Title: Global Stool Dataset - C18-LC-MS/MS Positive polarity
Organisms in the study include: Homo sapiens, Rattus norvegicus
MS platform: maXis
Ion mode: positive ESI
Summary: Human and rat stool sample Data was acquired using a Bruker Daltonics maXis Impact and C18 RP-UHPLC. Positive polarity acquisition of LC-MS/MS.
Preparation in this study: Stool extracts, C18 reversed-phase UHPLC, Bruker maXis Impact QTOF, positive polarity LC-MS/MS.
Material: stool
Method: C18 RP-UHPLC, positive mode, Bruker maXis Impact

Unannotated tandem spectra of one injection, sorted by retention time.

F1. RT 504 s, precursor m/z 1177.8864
strong (>30%): 357.282 358.283
medium (5-30%): 339.269 375.290 376.293 785.595 786.596
weak (<5%): 340.272 359.286 393.300 767.582

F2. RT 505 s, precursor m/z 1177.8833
strong (>30%): 357.281
medium (5-30%): 339.268 358.283 375.289 785.592
weak (<5%): 359.284 376.292 786.596

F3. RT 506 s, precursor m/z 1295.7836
strong (>30%): 163.059 325.112 399.326 417.336 418.341
medium (5-30%): 127.039 145.049 155.070 255.209 273.221 326.119 357.279 400.329 419.343 579.387 580.390
weak (<5%): 164.062 903.489

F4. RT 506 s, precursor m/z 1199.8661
strong (>30%): 415.281
medium (5-30%): 155.069 413.264 416.285 417.289 433.292 807.573 808.577
weak (<5%): 173.083 205.106 414.268 434.295 809.579

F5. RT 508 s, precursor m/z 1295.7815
strong (>30%): 163.059 325.110 399.326 417.336 418.339
medium (5-30%): 145.049 155.070 173.079 205.105 255.213 273.219 274.226 357.276 358.280 400.330 419.342 579.384 580.394

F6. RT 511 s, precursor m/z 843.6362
strong (>30%): 397.310 398.312 415.321
medium (5-30%): 241.197 357.276 377.268 399.318 416.324 489.296
weak (<5%): 311.264 339.269 355.265 379.299 395.288 401.326 417.324 450.297 487.347

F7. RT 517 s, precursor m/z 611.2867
strong (>30%): 611.289
medium (5-30%): 79.087 129.068 139.108 141.092 161.055 180.102 209.110 223.069 253.128 257.154 272.144 283.212 351.078 448.182 551.267 560.109 592.425

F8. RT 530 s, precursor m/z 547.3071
strong (>30%): 339.268 492.311 493.312 532.304
medium (5-30%): 135.114 175.150 201.165 203.176 211.148 215.179 216.185 236.089 321.260 492.078 510.095 520.283 529.100 545.345

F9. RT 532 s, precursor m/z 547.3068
strong (>30%): 339.270 492.311 493.309 528.110 532.303
medium (5-30%): 136.039 154.046 211.149 215.179 236.088 257.190 340.269 492.085 510.097 510.318 511.089 529.118 545.343

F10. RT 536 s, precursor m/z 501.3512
strong (>30%): 499.374 501.353
medium (5-30%): 64.090 105.068 133.098 149.064 162.050 163.114 173.135 176.160 179.069 203.070 233.143 285.173 295.205 325.157 354.269 391.765

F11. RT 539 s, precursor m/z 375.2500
strong (>30%): 375.253
medium (5-30%): 107.084 108.081 109.104 116.984 121.135 135.081 177.161 189.080 213.130 231.190 241.199 253.128 262.190 264.092 274.909 315.232 357.278

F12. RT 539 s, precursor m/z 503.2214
strong (>30%): 382.186 383.186 485.208 501.353
medium (5-30%): 123.116 196.056 279.190 308.110 311.094 339.132 340.137 349.149 364.168 365.175 384.178 389.114 440.218 453.293

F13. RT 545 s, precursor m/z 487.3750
strong (>30%): 487.375
medium (5-30%): 119.088 121.101 133.108 151.147 155.104 159.118 178.051 189.158 196.056 211.060 277.221 300.162 332.102 354.234 472.308 485.315 485.341

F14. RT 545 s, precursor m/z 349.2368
strong (>30%): 165.093 349.233
medium (5-30%): 95.085 98.974 105.073 122.075 135.115 137.054 137.093 138.073 167.128 181.118 187.068 190.166 203.137 207.157 221.053 273.156

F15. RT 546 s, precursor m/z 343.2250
strong (>30%): 343.223
medium (5-30%): 95.089 104.052 105.069 121.061 127.049 134.103 142.176 153.059 161.137 175.110 195.027 201.142 231.070 239.102 265.134 279.144 338.004

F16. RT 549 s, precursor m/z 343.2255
strong (>30%): 343.227
medium (5-30%): 58.915 113.095 123.114 135.118 143.088 155.070 163.062 205.120 222.106 252.115 267.167 276.236 278.165 297.071 311.155 323.230 341.203

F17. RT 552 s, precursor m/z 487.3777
strong (>30%): 487.377
medium (5-30%): 160.039 196.060 431.244 472.317
weak (<5%): 134.056 145.025 146.064 147.118 161.131 165.090 178.049 221.162 226.154 243.209 277.218 372.278 469.270

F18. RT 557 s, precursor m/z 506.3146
strong (>30%): 328.228 346.236
medium (5-30%): 104.107 137.064 159.081 192.046 201.168 205.120 225.165 248.020 286.223 329.236 347.241 348.245 372.260 503.314 503.368 504.362

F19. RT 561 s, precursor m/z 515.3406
strong (>30%): 515.340
medium (5-30%): 149.095 205.086 251.163 299.166 301.178 301.213 317.241 319.226 320.241 430.450 449.221 489.287 492.330 497.328 498.332 499.334 513.348

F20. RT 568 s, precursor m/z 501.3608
strong (>30%): 499.379 501.360
medium (5-30%): 105.070 133.100 162.056 180.070 217.164 255.216 309.221 347.260 361.248 382.240 394.225 421.144 445.304 485.334
weak (<5%): 215.185 468.385

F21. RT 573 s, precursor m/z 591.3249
strong (>30%): 180.103 299.141
medium (5-30%): 181.106 271.143 299.186 300.142 301.151 308.119 511.256
weak (<5%): 121.071 180.141 256.137 285.136 293.204 317.217 405.165 475.311 574.855

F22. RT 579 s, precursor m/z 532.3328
strong (>30%): 354.246 372.258
medium (5-30%): 136.040 166.052 242.119 260.132 355.250 373.262
weak (<5%): 135.119 148.041 150.057 154.051 174.052 192.067 216.140 219.211 326.254 374.263

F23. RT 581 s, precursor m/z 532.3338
strong (>30%): 354.245 372.257
medium (5-30%): 107.088 136.040 242.119 355.251 373.260
weak (<5%): 121.101 135.116 137.136 148.040 149.135 150.059 166.052 174.055 192.072 260.127 374.261

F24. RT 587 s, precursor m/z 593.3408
strong (>30%): 180.104 301.158
medium (5-30%): 95.088 149.003 241.163 293.214 299.140 301.225 302.163 305.128 335.106 505.171
weak (<5%): 118.086 173.095 203.182 261.160 345.192 543.420

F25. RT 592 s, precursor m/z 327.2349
strong (>30%): 327.234
medium (5-30%): 108.088 109.098 113.963 137.014 139.025 143.004 147.114 157.071 161.092 163.084 195.080 208.183 221.041 230.203 298.140 309.313 323.155

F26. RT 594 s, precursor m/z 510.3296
strong (>30%): 105.071 123.118 135.120 136.041 139.111 147.118 149.131 159.120 191.145 211.151 218.087 236.093 276.128 297.259 341.295 492.314 493.345 494.339

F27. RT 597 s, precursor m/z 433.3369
strong (>30%): 253.199 271.208
medium (5-30%): 125.101 136.044 145.104 147.119 149.138 159.117 161.134 173.134 177.096 251.186 254.203 255.211 272.215 289.220 290.227 433.331

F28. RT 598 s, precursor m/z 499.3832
strong (>30%): 499.379
medium (5-30%): 107.088 116.071 135.085 136.045 137.895 162.057 190.054 415.273 427.272 469.374 471.376 480.346 481.342 484.324 497.195 497.323 497.365

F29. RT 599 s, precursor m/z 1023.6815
strong (>30%): 512.344 513.350
medium (5-30%): 155.070 323.278 341.289 494.332 514.346
weak (<5%): 154.057 163.150 213.119 264.122 324.288 331.179 348.260 359.297 399.287 495.338 496.348

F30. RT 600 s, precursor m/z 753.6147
strong (>30%): 359.300
medium (5-30%): 135.119 149.134 163.150 177.166 181.124 195.141 205.161 209.156 223.172 249.188 263.204 323.278 341.289 342.292 360.304
weak (<5%): 235.172 361.306

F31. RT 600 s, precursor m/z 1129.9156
strong (>30%): 359.302
medium (5-30%): 341.289 360.304
weak (<5%): 149.134 163.151 169.125 177.166 191.182 195.141 209.156 223.172 245.230 249.188 263.205 323.278 342.292 361.307

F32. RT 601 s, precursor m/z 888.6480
strong (>30%): 512.345 513.347
medium (5-30%): 323.279 341.288 494.333 495.335 514.352
weak (<5%): 342.291 372.228

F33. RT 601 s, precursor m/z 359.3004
strong (>30%): 107.087 109.103 121.103 135.119 149.135 163.151
medium (5-30%): 95.088 119.088 133.103 147.118 161.134 175.150 177.129 177.165 187.150 189.167 195.140 359.300

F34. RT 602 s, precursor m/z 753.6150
strong (>30%): 359.300
medium (5-30%): 135.119 149.134 163.150 177.166 181.124 195.140 209.157 223.172 249.189 263.204 323.278 341.288 360.303
weak (<5%): 191.181 203.182 245.230 277.221

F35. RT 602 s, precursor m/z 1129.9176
strong (>30%): 359.301
medium (5-30%): 323.278 341.289 360.304
weak (<5%): 149.134 163.150 169.124 177.166 191.181 195.140 209.157 223.171 245.228 249.189 263.204 277.221 342.293 361.306

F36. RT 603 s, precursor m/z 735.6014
strong (>30%): 323.280 358.199 359.298
medium (5-30%): 121.099 135.119 149.134 163.152 177.166 195.138 203.182 209.157 223.165 245.229 263.200 324.275 341.292 359.204 360.301

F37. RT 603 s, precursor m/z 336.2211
strong (>30%): 136.041 318.217
medium (5-30%): 91.061 108.048 109.106 110.062 111.069 121.106 137.044 138.053 154.054 180.106 183.173 184.178 279.051 318.274 319.211 336.222

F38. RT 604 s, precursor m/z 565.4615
strong (>30%): 135.118 359.299 360.303
medium (5-30%): 107.087 121.109 147.119 149.134 163.145 177.168 178.171 192.183 195.137 209.154 217.201 245.195 263.205 323.279 341.286

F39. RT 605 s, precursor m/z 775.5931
strong (>30%): 399.291 400.295
medium (5-30%): 155.074 336.223 341.286 343.228 359.300 360.294 398.663 401.295 431.315 433.274 479.277 756.558 771.487 772.481
weak (<5%): 323.277 415.255

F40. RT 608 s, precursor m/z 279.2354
strong (>30%): 149.025
medium (5-30%): 121.033 121.106 150.030
weak (<5%): 61.930 93.073 95.090 96.087 105.068 109.104 131.088 135.122 147.119 151.032 159.113 167.029 182.160 217.089

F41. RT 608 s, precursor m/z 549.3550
strong (>30%): 257.167
medium (5-30%): 180.103 229.170 257.225 258.169 301.138 422.248 529.128
weak (<5%): 150.100 166.049 241.170 255.159 259.180 298.175 451.282 510.098 511.100 547.366

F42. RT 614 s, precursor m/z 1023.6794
strong (>30%): 494.333 495.336 512.343
medium (5-30%): 323.278 341.287 496.339 513.347
weak (<5%): 236.096 324.278 342.292 514.347

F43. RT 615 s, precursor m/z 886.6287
strong (>30%): 494.332 495.336
medium (5-30%): 323.277 341.286 342.292 496.338 512.341 513.345
weak (<5%): 154.050 236.096 304.153 324.282 332.190

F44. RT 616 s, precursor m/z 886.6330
strong (>30%): 494.333 495.335
medium (5-30%): 323.277 341.289 342.289 496.338 512.344 513.346
weak (<5%): 154.053 163.152 236.097 318.169 324.282 330.173

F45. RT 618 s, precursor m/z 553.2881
strong (>30%): 553.286
medium (5-30%): 101.070 177.130 191.186 226.026 314.035 317.975 362.107 473.352 481.769 494.327 507.304 509.271 525.295 526.301 535.265 550.312 551.359

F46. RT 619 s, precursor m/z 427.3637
strong (>30%): 165.093
medium (5-30%): 137.097 166.095 179.108 191.111 205.123
weak (<5%): 109.100 122.073 123.117 135.120 138.098 149.098 163.077 173.140 204.888 206.129 321.225 339.224

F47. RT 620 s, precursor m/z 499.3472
strong (>30%): 499.346
medium (5-30%): 335.261 481.335 482.338
weak (<5%): 45.001 137.055 160.006 160.117 165.097 166.094 317.204 336.265 350.123 431.262 480.325 481.469 486.011 497.359

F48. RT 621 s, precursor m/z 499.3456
strong (>30%): 499.346
medium (5-30%): 335.258 336.267 481.331 482.335
weak (<5%): 98.985 165.095 187.073 261.149 286.878 317.241 337.264 341.260 471.074 480.327 482.441 483.330 497.356

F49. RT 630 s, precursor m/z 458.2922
strong (>30%): 165.093 458.294
medium (5-30%): 121.098 137.097 137.134 138.090 166.094 175.149 217.126 231.145 345.237 426.359 429.245 440.283 441.286
weak (<5%): 149.096 228.745 418.192

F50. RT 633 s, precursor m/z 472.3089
strong (>30%): 178.051 196.061 472.310
medium (5-30%): 134.063 148.039 153.047 160.038 161.040 165.091 197.063 220.061 354.235 372.254 454.295
weak (<5%): 67.890 188.081 261.211 355.215

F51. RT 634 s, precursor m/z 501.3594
strong (>30%): 501.363
medium (5-30%): 253.135 279.156 499.350 499.419
weak (<5%): 133.114 137.136 145.105 166.097 177.086 198.956 258.132 272.008 363.309 429.053 480.146 483.342 499.213

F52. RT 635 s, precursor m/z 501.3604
strong (>30%): 501.363
medium (5-30%): 110.074 123.119 137.085 165.082 202.126 235.117 276.132 279.146 286.083 299.215 307.137 336.692 373.239 376.151 499.299 499.333 499.377

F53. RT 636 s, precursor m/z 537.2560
strong (>30%): 537.253
medium (5-30%): 478.242 479.230 535.279
weak (<5%): 146.069 147.044 167.000 203.147 271.163 277.219 359.304 374.322 435.253 447.220 464.217 477.222 519.235 535.355

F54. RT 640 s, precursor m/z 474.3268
strong (>30%): 160.040 178.051 196.062
medium (5-30%): 132.044 134.061 153.042 165.092 179.054 197.065
weak (<5%): 135.031 135.061 149.136 161.044 161.133 198.066 354.254

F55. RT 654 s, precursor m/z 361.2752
strong (>30%): 361.275
medium (5-30%): 100.025 121.103 143.089 159.109 161.101 162.061 163.078 185.027 190.118 191.119 192.126 201.143 217.026 252.251 253.060 322.210 359.220

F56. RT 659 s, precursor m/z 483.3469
strong (>30%): 483.347
medium (5-30%): 131.980 151.079 159.089 165.090 190.073 203.130 247.115 261.213 319.263 320.256 321.275 322.287 330.251 358.237 358.276 358.309 397.265

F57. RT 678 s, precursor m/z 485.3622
strong (>30%): 485.361
medium (5-30%): 164.084 178.047 179.091 189.158 221.002 235.033 235.240 245.150 245.194 291.204 323.180 328.226 377.322 386.974 466.289 470.311 483.355

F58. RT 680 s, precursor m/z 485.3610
strong (>30%): 485.359
medium (5-30%): 95.087 149.135 177.086 179.067 191.107 196.242 225.192 234.939 236.133 245.198 246.185 269.237 285.181 322.282 333.288 441.346 469.320

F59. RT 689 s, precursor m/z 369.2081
strong (>30%): 369.206
medium (5-30%): 59.988 60.935 97.974 112.987 144.962 157.099 174.994 176.084 177.053 180.947 184.984 198.042 220.064 280.128 287.161 292.712 327.220

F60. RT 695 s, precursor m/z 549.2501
strong (>30%): 521.254 549.249
medium (5-30%): 229.137 249.960 419.187 420.233 433.208 447.232 461.185 493.267 511.096 512.122 522.253 523.260 529.097 532.243 532.279 546.121

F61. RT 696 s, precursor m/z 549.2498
strong (>30%): 521.258 522.259 549.248
medium (5-30%): 183.136 197.117 279.226 335.112 399.886 421.241 433.194 444.655 493.093 493.263 505.270 511.089 522.343 523.268 528.107

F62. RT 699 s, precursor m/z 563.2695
strong (>30%): 563.266
medium (5-30%): 122.047 132.092 161.002 175.023 285.971 317.070 339.076 353.128 368.651 425.071 439.253 443.257 445.245 543.391 561.363 561.397 561.441

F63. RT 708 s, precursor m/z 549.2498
strong (>30%): 549.251
medium (5-30%): 490.241 521.257
weak (<5%): 405.310 447.213 461.192 476.221 477.263 478.220 478.250 489.240 493.259 510.093 511.100 522.244 522.273 523.278 529.092

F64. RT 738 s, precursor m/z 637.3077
strong (>30%): 337.024 393.085 525.179 581.247 582.248 637.305
medium (5-30%): 147.118 239.044 327.231 335.254 338.026 394.091 469.121 526.184 583.248
weak (<5%): 295.111 336.259 470.122

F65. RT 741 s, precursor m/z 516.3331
strong (>30%): 134.060 160.038 178.049 238.070
medium (5-30%): 102.095 132.042 133.044 147.115 153.046 160.188 161.040 179.054 179.101 196.060 203.160 239.071 251.237 356.262

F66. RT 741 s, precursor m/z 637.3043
strong (>30%): 327.232 335.254 393.090 581.247
medium (5-30%): 147.113 325.189 325.218 325.260 336.255 337.028 394.084 470.090 495.083 525.178 526.174 582.254 583.259 637.302

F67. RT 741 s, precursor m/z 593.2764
strong (>30%): 593.278
medium (5-30%): 71.094 130.084 138.990 252.038 282.220 335.261 336.255 424.681 460.228 461.249 473.228 492.244 510.464 533.253 534.257 535.282 591.265

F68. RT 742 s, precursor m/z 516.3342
strong (>30%): 160.039 161.042 178.050 238.070
medium (5-30%): 104.054 116.054 132.045 134.059 159.113 167.068 179.051 196.060 239.071 260.946 335.256 473.139 496.336 500.108

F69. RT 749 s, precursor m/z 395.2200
strong (>30%): 156.976 158.994 160.990 170.995 173.009 174.991 181.054 184.985 185.013 189.004 191.000 199.001 199.022 200.996 203.026 313.166 331.177 333.176

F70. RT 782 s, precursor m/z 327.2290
strong (>30%): 327.230
medium (5-30%): 119.971 124.079 133.098 148.086 159.088 165.119 176.990 192.875 220.867 222.868 227.023 230.872 233.896 234.906 243.880 256.886 285.137

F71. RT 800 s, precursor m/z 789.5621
strong (>30%): 789.560
medium (5-30%): 105.064 126.885 183.035 184.076 191.027 203.086 204.144 298.126 345.717 389.127 415.281 434.278 517.267 602.180 664.947 787.485 787.543

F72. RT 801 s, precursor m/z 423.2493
strong (>30%): 142.995 145.019 155.039 157.013 158.996 170.996 173.011 174.989 181.046 184.985 185.009 189.008 191.020 199.002 201.017 213.041 341.192 421.235

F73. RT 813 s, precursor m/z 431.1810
strong (>30%): 431.181
medium (5-30%): 91.064 116.142 121.062 140.908 151.073 165.050 179.003 191.114 221.939 228.018 271.187 300.344 325.125 365.188 367.238 415.147 416.144

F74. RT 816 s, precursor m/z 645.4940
strong (>30%): 645.495
medium (5-30%): 138.910 139.074 193.091 213.046 255.099 273.151 315.976 318.004 333.934 345.253 429.174 481.380 485.668 531.391 621.721 643.419 643.503
